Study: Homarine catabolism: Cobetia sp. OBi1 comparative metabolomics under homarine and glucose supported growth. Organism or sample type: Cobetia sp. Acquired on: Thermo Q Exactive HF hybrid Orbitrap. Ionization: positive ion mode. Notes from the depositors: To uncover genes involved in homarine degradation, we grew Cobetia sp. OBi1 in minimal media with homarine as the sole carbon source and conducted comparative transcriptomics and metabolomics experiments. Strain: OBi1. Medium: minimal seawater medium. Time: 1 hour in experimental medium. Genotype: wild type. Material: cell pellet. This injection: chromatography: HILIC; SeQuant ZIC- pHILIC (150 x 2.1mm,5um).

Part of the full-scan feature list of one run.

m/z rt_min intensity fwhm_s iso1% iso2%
91.055 0.08 4.8e4 6 - -
68.050 0.10 6.9e4 4 - -
154.086 0.10 6.1e4 4 - -
123.092 0.10 5.7e4 4 - -
62.982 0.11 5.3e4 5 - -
176.139 0.11 3.4e4 5 - -
164.921 0.13 7.9e4 3 - -
151.012 0.13 7.7e4 22 - -
136.076 0.13 3.7e4 24 - -
166.087 0.13 2.6e4 6 - -
152.071 0.13 2.3e4 5 - -
153.102 0.13 2.3e4 12 - -
126.092 0.13 2.2e4 7 - -
78.956 0.13 2.0e4 18 - -
109.102 0.13 2.0e4 13 - -
145.134 0.13 2.0e4 6 - -
120.081 0.13 1.8e4 25 - -
133.134 0.15 3.9e4 69 - -
142.159 0.15 2.6e4 15 - -
155.054 0.15 2.5e4 4 - -
520.356 0.16 7.9e4 8 - -
383.400 0.16 6.8e4 20 - -
363.088 0.16 6.1e4 7 - -
257.153 0.16 5.6e4 12 - -
286.213 0.16 2.2e4 27 - -
312.229 0.16 2.0e4 19 - -
270.148 0.16 1.9e4 12 - -
189.135 0.16 1.7e4 9 - -
310.061 0.16 1.1e4 15 - -
98.985 0.18 2.0e4 136 - -
139.988 0.18 1.1e4 39 - -
288.113 0.18 1.0e4 21 - -
421.141 0.20 1.5e4 9 - -
196.080 0.20 1.1e4 14 - -
362.218 0.20 1.1e4 94 - -
399.395 0.20 9.9e3 14 - -
332.207 0.20 8.7e3 10 - -
358.234 0.21 1.8e4 14 - -
297.192 0.23 1.1e4 33 - -
120.056 0.24 2.7e4 12 - -
